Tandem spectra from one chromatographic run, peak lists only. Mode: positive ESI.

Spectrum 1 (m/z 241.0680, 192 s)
# Product m/z|I(rel) (%)
118.9174|4
134.9967|4
154.9397|4
162.9460|20
172.9520|7
180.9555|9
190.9613|31
198.9670|27
208.9696|4
216.9302|6
216.9774|100
217.9820|5

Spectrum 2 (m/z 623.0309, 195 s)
# Product m/z|I(rel) (%)
199.0721|9
205.0412|13
207.0367|6
222.0674|8
224.0632|4
289.9388|7
291.9331|4
299.1618|6
331.9557|10
333.9480|4
351.9569|7
353.9523|4
393.9695|20
413.9750|15
415.9726|15
455.9869|18
475.9929|22
477.9895|39
478.9913|5
540.0050|100
541.0109|12
558.0187|30
623.0314|95

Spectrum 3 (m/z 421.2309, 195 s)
# Product m/z|I(rel) (%)
146.9808|61
177.0439|7
191.0523|4
203.0395|19
205.0075|7
205.0394|13
221.0513|36
222.0605|9
321.1413|100
322.1091|6
322.1562|7
421.2334|73

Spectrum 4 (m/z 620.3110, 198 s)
# Product m/z|I(rel) (%)
177.0430|7
199.0733|9
205.0400|16
222.0668|7
289.9436|9
291.9346|4
299.1604|7
331.9504|12
333.9457|4
351.9592|8
373.9681|4
393.9719|22
413.9729|17
415.9719|16
455.9874|18
457.9832|7
475.9924|24
477.9881|37
478.9888|5
540.0049|100
541.0040|11
558.0162|33
559.0211|4

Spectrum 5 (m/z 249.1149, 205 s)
# Product m/z|I(rel) (%)
111.0789|5
125.0170|12
127.0114|6
138.0070|10
138.0514|5
140.0019|7
143.0700|7
149.0067|7
149.0594|5
152.0240|47
153.0243|5
153.0664|7
154.0232|14
154.0703|9
156.0916|11
163.0312|15
164.0355|5
165.0257|8
169.0719|7
170.0984|7
171.0992|14
177.0885|6
183.1003|7
185.1103|12
191.0652|14
192.0511|5
204.0422|10
206.0679|17
208.0791|11
214.9435|7
218.0706|10
220.0870|100
221.0882|19
222.0775|21
223.0908|6
249.1172|35

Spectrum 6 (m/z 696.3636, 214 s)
# Product m/z|I(rel) (%)
143.0108|5
165.0067|8
165.0434|4
175.0295|4
179.0242|11
193.0385|33
194.0427|7
195.0369|12
195.0617|4
199.0718|49
203.0226|6
205.0380|8
220.0509|9
221.0355|100
222.0359|15
223.0346|46
224.0377|8
224.0554|6
225.0484|13
238.0580|7
239.0466|57
240.0573|9
241.0430|21
281.0951|20
283.0884|6
298.1196|94
299.1296|19
299.1562|24
300.1131|32
300.1618|5
399.2490|15
421.2190|7

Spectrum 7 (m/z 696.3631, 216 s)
# Product m/z|I(rel) (%)
143.0095|7
158.0696|4
179.0254|15
181.0258|6
193.0389|17
194.0434|4
195.0356|9
199.0707|33
210.0278|6
210.0677|7
211.0535|8
220.0516|19
220.9769|5
221.0359|100
222.0414|13
223.0460|47
224.0369|5
224.0609|5
225.0473|8
238.0664|12
239.0439|54
240.0543|10
241.0416|16
280.1074|6
281.0943|16
283.0937|6
298.1190|90
299.1176|24
299.1624|23
300.1165|38
301.1197|6
399.2448|10
421.2299|7

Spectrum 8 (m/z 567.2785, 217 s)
# Product m/z|I(rel) (%)
138.0518|4
389.2347|5
391.2441|100
392.2454|18
567.2803|12

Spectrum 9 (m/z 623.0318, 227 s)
# Product m/z|I(rel) (%)
245.9380|4
267.9409|4
269.9386|6
287.9478|6
289.9419|8
291.9388|4
331.9568|13
333.9497|5
349.9628|4
351.9577|10
353.9474|5
373.9647|4
393.9692|22
413.9755|16
415.9708|15
416.9642|4
455.9871|22
457.9785|6
475.9923|21
477.9876|38
478.9914|4
540.0063|100
541.0079|11
558.0175|33
559.0268|5
623.0326|87

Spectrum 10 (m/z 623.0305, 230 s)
# Product m/z|I(rel) (%)
287.9450|4
289.9421|8
290.9259|4
291.9342|4
329.9561|5
331.9515|12
351.9579|7
353.9539|5
393.9704|21
395.9634|4
413.9767|13
415.9707|15
455.9833|17
457.9803|6
475.9932|21
477.9887|34
478.9873|5
540.0051|96
541.0062|14
558.0154|28
559.0172|4
623.0316|100

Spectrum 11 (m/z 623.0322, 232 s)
# Product m/z|I(rel) (%)
146.9803|27
203.0440|11
221.0528|15
222.0574|4
287.9491|5
289.9436|6
290.9271|5
321.1412|100
322.1458|75
323.1466|11
331.9518|12
351.9610|7
353.9577|6
393.9694|18
413.9740|14
415.9733|13
455.9861|16
457.9792|4
475.9898|19
477.9893|38
478.9849|4
540.0049|89
541.0105|11
558.0173|29
623.0312|79

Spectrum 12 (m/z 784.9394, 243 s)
# Product m/z|I(rel) (%)
184.0706|11
337.2487|14
338.2552|5
413.2639|8
462.2656|100
463.2714|33
464.2652|8
480.2761|35
481.2758|9
498.2865|24
499.2936|5
502.2626|11
516.2972|9
520.2691|23
521.2740|7
538.2794|100
539.2844|29
540.2817|9

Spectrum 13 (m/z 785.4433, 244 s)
# Product m/z|I(rel) (%)
184.0694|10
319.2419|5
337.2509|17
338.2545|5
413.2678|9
462.2658|100
463.2672|27
464.2668|8
480.2786|31
481.2770|12
482.2829|5
484.2535|5
498.2883|23
499.2884|7
502.2615|12
516.2961|7
520.2693|21
521.2726|8
538.2783|100
539.2828|31
540.2797|10

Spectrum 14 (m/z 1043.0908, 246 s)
# Product m/z|I(rel) (%)
337.2527|7
462.2677|100
463.2700|22
464.2726|8
480.2768|82
481.2828|21
482.2807|11
498.2885|97
499.2891|31
500.2929|10
516.2993|57
517.3046|17
518.2966|6
520.2667|7
538.2807|99
539.2846|34
540.2809|8
1013.5944|5
1031.5948|54
1032.6063|35
1033.5958|21
1034.5895|5

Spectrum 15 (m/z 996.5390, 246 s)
# Product m/z|I(rel) (%)
337.2524|19
338.2532|5
462.2653|100
463.2686|30
464.2702|8
480.2771|33
481.2778|9
498.2882|14
499.2916|5
516.2980|5

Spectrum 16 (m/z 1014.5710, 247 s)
# Product m/z|I(rel) (%)
337.2496|10
462.2669|100
463.2658|29
464.2722|10
480.2758|82
481.2787|29
482.2749|8
498.2875|88
499.2928|26
500.2909|8
516.2968|57
517.3016|15
518.3014|6

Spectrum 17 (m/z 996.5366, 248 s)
# Product m/z|I(rel) (%)
337.2501|21
462.2651|100
463.2699|27
464.2648|7
480.2793|23
481.2754|7
498.2845|13
499.2971|5

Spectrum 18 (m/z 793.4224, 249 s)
# Product m/z|I(rel) (%)
319.2418|4
337.2483|18
338.2537|7
462.2651|100
463.2713|26
464.2671|12
480.2773|33
481.2861|6
498.2909|13
499.2873|7
500.2146|12
516.2930|4
518.2278|8
538.2756|11
554.2522|6

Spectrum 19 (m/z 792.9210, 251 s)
# Product m/z|I(rel) (%)
337.2527|19
338.2527|8
462.2653|100
463.2688|34
464.2670|11
480.2782|36
481.2767|7
498.2897|20
499.2904|6
500.2110|11
516.3026|5
518.2184|6
538.2812|18
554.2419|6

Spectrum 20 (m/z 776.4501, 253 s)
# Product m/z|I(rel) (%)
337.2510|16
338.2525|4
462.2653|100
463.2687|31
464.2672|9
480.2759|42
481.2792|13
498.2862|27
499.2902|8
516.2977|10

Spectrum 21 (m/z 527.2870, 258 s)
# Product m/z|I(rel) (%)
126.0197|10
147.1121|7
148.0009|39
159.1126|9
199.1502|9
208.0629|16
209.1314|12
213.1625|11
215.1393|8
227.1432|18
227.1779|7
255.2143|14
279.2085|11
285.2128|11
297.2200|45
298.2213|11
315.2287|40
316.2311|9
319.2430|19
333.2374|9
337.2542|69
338.2506|15
351.2443|8
395.2505|23
413.2658|35
414.2689|9
462.2643|100
463.2725|42
464.2681|8
480.2701|12
484.2437|51
485.2533|15
502.2617|49
503.2625|14
520.2694|40
521.2687|13

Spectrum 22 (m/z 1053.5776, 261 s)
# Product m/z|I(rel) (%)
413.2610|7
462.2644|34
463.2687|15
464.2638|6
480.2748|16
481.2794|10
498.2856|14
499.2882|6
502.2615|8
516.2927|7
517.2969|4
520.2694|26
521.2779|8
538.1565|4
538.2815|100
539.2814|31
540.2883|10
560.2690|6
1053.5752|6

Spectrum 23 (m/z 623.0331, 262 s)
# Product m/z|I(rel) (%)
287.9467|5
289.9446|6
290.9281|4
291.9392|4
331.9517|12
333.9475|5
351.9614|9
353.9537|4
373.9647|4
391.9748|4
393.9690|24
395.9645|5
413.9787|17
415.9720|16
455.9875|17
457.9807|8
475.9929|25
477.9885|38
478.9847|7
540.0052|100
541.0062|12
558.0162|32
559.0186|4
623.0328|89

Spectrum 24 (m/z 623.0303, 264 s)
# Product m/z|I(rel) (%)
287.9477|5
289.9428|7
291.9411|5
331.9509|13
333.9510|5
351.9589|9
353.9536|4
393.9707|27
395.9592|4
413.9748|16
415.9706|14
455.9877|19
457.9852|8
475.9936|21
477.9879|41
478.9778|6
540.0057|100
541.0115|12
558.0182|29
559.0176|4
623.0305|85

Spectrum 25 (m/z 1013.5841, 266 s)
# Product m/z|I(rel) (%)
309.2578|5
337.2531|11
355.2631|13
373.2694|4
462.2662|48
463.2690|14
480.2775|71
481.2802|23
482.2727|7
498.2866|100
499.2925|33
500.2872|9
520.2697|11

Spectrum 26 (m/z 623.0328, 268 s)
# Product m/z|I(rel) (%)
125.9889|4
269.9370|4
289.9426|5
290.9269|5
291.9388|5
329.9583|4
331.9528|11
333.9493|5
351.9604|7
353.9510|4
393.9686|23
395.9628|5
413.9755|16
415.9716|15
455.9865|21
457.9824|7
475.9935|23
477.9876|38
478.9904|5
540.0067|99
541.0111|12
558.0150|35
623.0317|100

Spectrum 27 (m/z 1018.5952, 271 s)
# Product m/z|I(rel) (%)
462.2647|17
463.2680|6
464.2811|100
465.2838|29
466.2812|8
480.2761|7
482.2916|17
483.2907|5
500.2990|4
522.2842|10

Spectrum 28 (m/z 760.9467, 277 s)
# Product m/z|I(rel) (%)
184.0715|26
462.2679|7
464.2796|100
465.2840|30
466.2842|9
482.2926|13
483.2920|5
486.2641|11
504.2748|12
505.2786|4
522.2846|34
523.2882|10

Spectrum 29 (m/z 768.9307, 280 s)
# Product m/z|I(rel) (%)
339.2639|4
462.2741|4
464.2814|100
465.2826|25
466.2855|8
482.2913|9
486.2608|8
502.2392|5
504.2762|12
522.2856|26
523.2866|7
538.2758|4

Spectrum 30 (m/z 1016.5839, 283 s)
# Product m/z|I(rel) (%)
462.2654|11
464.2809|100
465.2850|31
466.2829|8
480.2757|4
482.2921|23
483.2964|7
500.3026|23
501.3065|6
522.2841|9

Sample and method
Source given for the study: animalia
Instrument: maXis
Preparation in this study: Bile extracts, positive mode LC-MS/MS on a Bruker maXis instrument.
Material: bile
Method: positive mode LC-MS/MS, maXis
Data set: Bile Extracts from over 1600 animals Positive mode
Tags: Bile Acids, Animals, Bile Salts
